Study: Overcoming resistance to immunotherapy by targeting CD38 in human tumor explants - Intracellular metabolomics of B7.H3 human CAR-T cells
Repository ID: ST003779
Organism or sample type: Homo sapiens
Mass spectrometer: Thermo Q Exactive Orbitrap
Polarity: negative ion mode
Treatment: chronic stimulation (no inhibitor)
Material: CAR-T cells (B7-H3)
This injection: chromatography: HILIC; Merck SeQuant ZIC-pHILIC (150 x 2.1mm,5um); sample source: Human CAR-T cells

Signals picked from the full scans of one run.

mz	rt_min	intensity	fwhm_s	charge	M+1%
201.004	7.45	5.4e5	13	-	-
277.044	7.45	2.8e5	14	-	-
106.041	7.45	1.8e5	41	-	-
461.074	7.49	8.8e5	22	-	-
287.040	7.49	7.6e5	20	1	11
181.061	7.49	3.3e5	16	-	-
390.981	7.49	3.0e5	56	-	-
225.051	7.49	2.9e5	17	-	-
132.868	7.49	2.4e5	51	-	-
116.959	7.49	1.8e5	76	-	-
166.054	7.51	1.6e6	72	-	-
163.113	7.51	3.5e5	81	-	-
100.985	7.53	1.1e6	80	-	-
123.902	7.53	5.1e5	72	-	-
575.106	7.53	5.1e5	12	1	26
265.056	7.53	4.8e5	19	-	-
162.960	7.53	4.6e5	51	-	-
159.030	7.53	3.1e5	15	-	-
80.012	7.53	2.9e5	78	-	-
182.046	7.53	2.9e5	36	-	-
204.075	7.53	2.4e5	14	-	-
460.077	7.53	2.3e5	21	-	-
105.936	7.53	1.8e5	49	-	-
182.093	7.55	1.8e6	14	-	-
150.067	7.55	1.4e6	14	1	9
287.057	7.55	1.1e6	19	1	11
152.083	7.55	8.8e5	17	-	-
154.947	7.55	8.2e5	75	-	-
232.924	7.55	8.0e5	60	-	-
525.116	7.55	5.8e5	9	1	22
260.054	7.55	5.8e5	20	-	-
183.029	7.55	4.5e5	45	-	-
103.999	7.55	4.4e5	73	-	-
469.083	7.55	3.7e5	19	-	-
107.036	7.55	3.2e5	37	-	-
181.014	7.55	3.2e5	39	-	-
276.044	7.55	3.1e5	15	-	-
349.077	7.55	3.1e5	38	-	-
286.062	7.55	2.1e5	14	-	-
373.077	7.55	2.0e5	35	-	-
